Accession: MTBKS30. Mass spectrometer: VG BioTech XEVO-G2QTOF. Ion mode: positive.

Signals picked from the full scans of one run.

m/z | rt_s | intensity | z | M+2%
1048.475 | 50 | 4.8e2 | - | -
382.761 | 50 | 4.7e2 | - | -
1090.482 | 50 | 3.7e2 | - | -
1379.325 | 50 | 3.1e2 | 1 | -
632.649 | 50 | 6.0e2 | - | -
464.724 | 50 | 5.3e2 | - | -
870.545 | 50 | 4.3e2 | - | -
716.621 | 50 | 4.2e2 | - | -
123.929 | 50 | 3.6e2 | - | -
1206.390 | 50 | 3.5e2 | - | -
716.612 | 50 | 5.9e2 | - | -
700.625 | 50 | 5.0e2 | - | -
958.507 | 50 | 3.7e2 | - | -
1038.470 | 50 | 3.6e2 | - | -
870.556 | 50 | 3.5e2 | - | -
954.524 | 50 | 3.4e2 | - | -
784.588 | 50 | 4.2e2 | - | -
550.689 | 50 | 4.1e2 | - | -
548.682 | 50 | 4.0e2 | - | -
536.694 | 50 | 7.9e2 | - | -
517.804 | 50 | 6.2e2 | - | -
616.664 | 50 | 5.8e2 | - | -
618.662 | 50 | 4.9e2 | - | -
634.645 | 50 | 4.8e2 | - | -
954.493 | 50 | 4.8e2 | - | -
702.613 | 50 | 4.2e2 | - | -
351.878 | 50 | 3.1e2 | - | -
786.581 | 51 | 5.2e2 | - | -
452.732 | 51 | 5.2e2 | - | -
364.780 | 51 | 3.6e2 | - | -
585.765 | 51 | 3.6e2 | - | -
868.563 | 51 | 3.3e2 | - | -
298.801 | 51 | 3.2e2 | - | -
536.702 | 51 | 8.8e2 | - | -
183.959 | 51 | 7.8e2 | - | -
390.907 | 51 | 7.3e2 | - | -
196.855 | 51 | 6.1e2 | - | -
464.730 | 51 | 5.7e2 | - | -
382.766 | 51 | 5.0e2 | - | -
333.894 | 51 | 4.0e2 | - | -
438.711 | 51 | 3.7e2 | - | -
526.665 | 51 | 3.6e2 | - | -
265.923 | 51 | 8.7e2 | - | -
214.048 | 51 | 7.5e2 | - | -
333.885 | 51 | 6.6e2 | - | -
284.815 | 51 | 6.0e2 | - | -
522.661 | 51 | 5.5e2 | - | -
173.126 | 51 | 4.0e2 | - | -
183.961 | 51 | 7.1e2 | - | -
214.852 | 51 | 4.2e2 | - | -
270.786 | 51 | 5.7e2 | - | -
380.880 | 51 | 3.7e2 | - | -
382.881 | 51 | 3.1e2 | - | -
272.788 | 51 | 7.6e2 | - | -
198.050 | 51 | 4.6e2 | - | -
286.776 | 51 | 4.1e2 | - | -
339.856 | 51 | 4.1e2 | - | -
208.976 | 51 | 8.8e2 | - | -
195.976 | 51 | 8.5e2 | - | -
323.849 | 51 | 6.4e2 | - | -
360.111 | 51 | 3.3e2 | - | -
321.846 | 51 | 8.1e2 | - | -
337.865 | 51 | 3.9e2 | - | -
243.184 | 51 | 3.2e2 | - | -
167.021 | 51 | 6.5e2 | - | -
337.857 | 51 | 5.5e2 | - | -
323.835 | 51 | 3.5e2 | - | -
336.690 | 51 | 3.3e2 | - | -
175.116 | 52 | 8.3e2 | - | -
222.031 | 52 | 7.1e2 | - | -
296.072 | 52 | 5.1e2 | - | -
106.048 | 52 | 5.2e2 | - | -
221.026 | 52 | 5.0e2 | - | -
286.138 | 52 | 4.3e2 | - | -
225.969 | 52 | 3.1e2 | - | -
397.865 | 52 | 6.1e2 | - | -
175.120 | 52 | 5.8e2 | - | -
187.030 | 52 | 5.1e2 | - | -
383.847 | 52 | 4.9e2 | - | -
116.034 | 52 | 4.8e2 | - | -
336.940 | 52 | 3.5e2 | - | -
348.772 | 52 | 7.0e2 | - | -
181.068 | 52 | 3.2e2 | - | -
120.065 | 52 | 7.5e2 | - | -
298.990 | 52 | 6.0e2 | - | -
220.030 | 52 | 4.5e2 | - | -
106.051 | 52 | 4.3e2 | - | -
181.071 | 52 | 4.8e2 | - | -
87.045 | 52 | 3.9e2 | - | -
322.971 | 53 | 3.5e2 | - | -
161.099 | 53 | 4.3e2 | - | -
105.107 | 53 | 3.5e2 | - | -
285.015 | 53 | 5.6e2 | - | -
423.936 | 53 | 3.3e2 | - | -
116.068 | 53 | 3.3e2 | - | -
399.140 | 53 | 4.7e2 | - | -
109.027 | 53 | 7.5e2 | - | -
158.960 | 54 | 4.4e2 | - | -
134.081 | 54 | 3.6e2 | - | -
357.253 | 54 | 3.4e2 | - | -
